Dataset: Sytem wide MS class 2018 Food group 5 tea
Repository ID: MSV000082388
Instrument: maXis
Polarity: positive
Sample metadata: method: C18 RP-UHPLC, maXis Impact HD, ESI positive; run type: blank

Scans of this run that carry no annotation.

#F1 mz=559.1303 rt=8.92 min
strong (>30%): 559.1298
medium (5-30%): 341.0742

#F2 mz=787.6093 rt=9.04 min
strong (>30%): 184.0736
medium (5-30%): 185.0759
weak (<5%): 787.6065

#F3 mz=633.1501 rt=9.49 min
strong (>30%): 633.1491
weak (<5%): 329.2451

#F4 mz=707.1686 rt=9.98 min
strong (>30%): 707.1683
medium (5-30%): 184.8835

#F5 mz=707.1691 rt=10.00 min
strong (>30%): 707.1714
weak (<5%): 184.8875

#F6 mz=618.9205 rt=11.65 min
strong (>30%): 295.8944 475.9933 477.9902 540.0078
medium (5-30%): 158.9605 393.9695 558.0110 615.5759

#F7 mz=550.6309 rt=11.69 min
strong (>30%): 550.6281
weak (<5%): 550.5502

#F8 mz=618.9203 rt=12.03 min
strong (>30%): 477.9865 540.0098 559.5208
medium (5-30%): 195.9683 237.9803 317.8819 368.9481 393.9745 413.9770 455.9920 475.9911 558.0208 615.5779

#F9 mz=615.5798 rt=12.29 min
strong (>30%): 615.5808
medium (5-30%): 195.9693 217.9495 263.9563 368.9496

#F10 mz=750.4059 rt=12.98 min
strong (>30%): 709.3841 710.3875 711.3804
medium (5-30%): 436.9401 712.3866
weak (<5%): 317.8761

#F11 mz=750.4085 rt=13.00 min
strong (>30%): 709.3811 710.3866 711.3824
medium (5-30%): 295.8946 317.8773 701.5966 710.4703 712.3790
weak (<5%): 702.5954
